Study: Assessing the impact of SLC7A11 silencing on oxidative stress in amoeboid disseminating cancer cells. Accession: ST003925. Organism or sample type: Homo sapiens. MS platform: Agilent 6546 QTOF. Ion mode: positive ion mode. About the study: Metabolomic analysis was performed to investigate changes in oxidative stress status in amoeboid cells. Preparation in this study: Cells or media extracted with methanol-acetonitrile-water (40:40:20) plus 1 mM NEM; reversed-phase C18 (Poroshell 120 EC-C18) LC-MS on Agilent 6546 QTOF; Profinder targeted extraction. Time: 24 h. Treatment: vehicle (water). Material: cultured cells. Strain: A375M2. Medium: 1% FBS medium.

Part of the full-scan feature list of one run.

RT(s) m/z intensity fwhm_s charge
500 295.089 8.3e3 6 -
500 561.195 7.6e3 11 -
500 449.222 7.6e3 4 -
500 230.081 7.2e3 4 -
500 1217.191 7.0e3 12 -
501 127.062 2.4e4 12 -
501 417.114 2.0e4 12 -
501 268.082 1.7e4 12 -
501 1042.231 1.7e4 12 -
501 199.070 1.6e4 5 -
501 433.435 1.2e4 5 -
501 433.461 1.0e4 5 3
501 153.065 1.0e4 11 -
501 372.102 8.4e3 5 -
501 433.542 7.7e3 10 -
501 433.508 7.7e3 5 2
501 418.109 7.4e3 11 -
501 295.073 7.1e3 8 -
501 114.000 6.9e3 12 -
501 259.037 6.7e3 6 -
501 128.077 6.6e3 11 -
501 112.021 6.6e3 11 -
501 107.060 6.6e3 5 -
501 1066.193 6.2e3 11 -
501 204.067 5.8e3 12 -
502 433.383 2.5e4 5 -
502 1079.176 2.2e4 13 -
502 354.164 1.5e4 7 -
502 1474.362 1.2e4 5 -
502 1495.337 8.8e3 11 -
502 1081.177 6.7e3 12 -
502 314.088 5.7e3 4 -
502 1188.790 5.7e3 9 -
503 376.116 2.8e4 11 1
503 213.535 9.0e3 15 -
503 1085.195 8.4e3 13 -
503 768.532 8.2e3 5 1
504 259.106 3.5e4 4 -
504 384.770 2.6e4 6 2
504 441.330 2.2e4 4 -
504 294.105 2.1e4 5 -
504 653.062 1.6e4 5 1
504 669.025 1.4e4 4 -
504 510.174 1.3e4 4 -
504 909.228 1.3e4 14 -
504 100.075 1.3e4 19 -
504 823.009 1.2e4 6 -
504 360.200 1.2e4 6 -
504 1085.186 1.1e4 14 -
504 327.153 1.1e4 4 -
504 1101.153 9.1e3 13 1
504 655.039 8.3e3 15 -
504 809.022 8.3e3 14 -
504 398.097 7.6e3 13 -
504 376.145 6.5e3 9 -
504 281.123 6.5e3 16 -
504 1117.123 5.8e3 12 -
504 102.054 5.6e3 13 -
505 247.074 2.9e4 6 -
505 184.005 1.9e4 5 -
505 472.089 1.7e4 14 -
505 515.122 1.6e4 4 -
505 197.989 1.4e4 14 -
505 339.200 1.2e4 4 -
505 329.076 1.2e4 5 -
505 174.021 1.2e4 4 -
505 537.184 1.1e4 5 -
505 132.011 8.9e3 5 -
505 223.998 7.1e3 4 -
505 285.029 6.2e3 4 -
505 138.000 6.1e3 7 -
505 617.170 5.7e3 8 -
506 679.203 2.3e4 5 1
506 1065.191 1.5e4 11 -
506 330.123 1.1e4 8 -
506 326.076 9.6e3 14 -
506 108.044 8.5e3 11 -
506 1065.216 8.3e3 12 -
506 634.061 8.0e3 14 -
506 179.048 5.7e3 10 -
507 1041.229 3.8e4 12 -
507 202.052 3.4e4 6 -
507 184.042 3.1e4 7 -
507 313.084 1.9e4 11 -
507 1473.358 1.8e4 6 -
507 230.047 1.8e4 11 -
507 160.042 1.8e4 12 -
507 1514.460 1.7e4 4 -
507 340.094 1.6e4 6 1
507 1297.895 1.4e4 10 1
507 433.410 1.4e4 6 -
507 239.084 1.3e4 11 -
507 1385.376 1.0e4 9 2
507 129.065 8.9e3 7 -
507 1043.232 8.1e3 11 -
507 181.060 7.5e3 11 -
507 129.995 7.4e3 5 -
507 231.043 7.3e3 11 -
507 1475.359 7.0e3 6 -
507 1601.942 6.9e3 7 2
507 183.057 6.8e3 6 -
507 463.191 6.4e3 6 -
507 187.053 6.0e3 9 -
507 257.075 5.9e3 5 -
507 433.628 5.8e3 9 3
508 312.100 3.8e4 7 1
508 130.049 2.8e4 13 -
508 258.089 1.9e4 7 -
508 369.211 1.8e4 7 1
508 331.113 1.7e4 11 -
508 1335.342 1.7e4 6 1
508 1319.372 1.6e4 6 1
508 128.034 1.5e4 7 -
508 521.306 1.5e4 6 1
508 259.073 1.4e4 7 -
508 233.058 1.2e4 6 -
508 142.031 1.2e4 11 -
508 433.486 1.0e4 6 -
508 1511.306 9.3e3 11 1
508 1308.885 7.0e3 9 -
508 185.037 7.0e3 11 -
508 1496.335 6.4e3 11 1
508 332.106 6.1e3 11 -
508 433.694 5.8e3 7 -
509 633.059 3.6e4 14 -
509 473.087 1.1e4 14 -
509 438.092 1.1e4 14 -
509 410.098 1.1e4 14 -
509 1080.179 1.0e4 11 -
509 536.268 7.2e3 4 -
509 374.118 6.5e3 6 -
510 258.168 3.6e4 5 -
510 476.209 9.7e3 6 -
510 632.073 8.4e3 10 -
510 531.167 8.0e3 8 -
510 684.994 7.6e3 15 -
510 807.041 7.2e3 11 -
510 1101.164 5.9e3 6 1
510 910.229 5.6e3 12 -
511 396.258 2.4e4 5 1
511 477.100 2.3e4 6 1
511 653.061 1.7e4 5 -
511 669.027 1.6e4 5 -
511 768.533 1.1e4 6 -
511 844.988 1.0e4 5 -
511 499.082 7.7e3 5 -
511 675.042 7.4e3 4 -
511 829.023 6.7e3 4 -
511 860.955 6.7e3 4 -
511 300.165 6.5e3 6 -
511 257.055 6.3e3 5 -
511 691.010 5.6e3 4 -
512 102.091 1.6e4 6 -
512 144.065 1.4e4 5 -
512 123.116 9.1e3 9 -
512 397.304 8.3e3 4 -
512 126.127 8.3e3 25 -
512 116.033 6.0e3 4 -
513 321.150 1.2e4 8 -
513 239.966 9.7e3 26 -
513 848.600 6.8e3 6 3
513 198.918 5.8e3 25 -
514 235.118 3.1e4 8 -
514 198.940 2.3e4 26 -
514 327.153 2.2e4 5 -
514 200.928 2.1e4 27 -
514 116.941 2.0e4 26 -
514 356.882 6.2e3 24 -
514 727.804 6.2e3 7 -
515 119.035 1.3e4 5 -
515 360.016 9.0e3 4 -
515 453.279 8.5e3 5 -
515 450.807 6.4e3 7 -
515 102.942 6.2e3 25 -
516 286.175 2.1e4 4 -
516 828.083 1.4e4 6 -
516 209.127 1.4e4 5 -
516 710.076 1.2e4 6 -
516 140.950 1.1e4 27 -
516 710.217 1.1e4 6 -
516 228.923 1.0e4 27 -
516 709.791 9.9e3 6 -
516 828.418 9.7e3 6 -
516 629.398 8.3e3 5 1
516 710.362 7.8e3 4 -
516 724.508 7.3e3 5 -
516 993.703 6.4e3 7 -
516 828.752 5.5e3 6 -
517 362.757 3.5e4 6 2
517 297.141 3.4e4 5 -
517 295.092 3.1e4 4 1
517 275.159 2.6e4 4 1
517 229.153 2.6e4 5 -
517 278.905 1.7e4 26 -
517 578.363 1.6e4 7 -
517 709.931 1.2e4 6 -
517 464.126 1.2e4 4 -
517 827.924 9.9e3 10 3
517 188.091 9.4e3 5 -
517 215.138 8.9e3 5 -
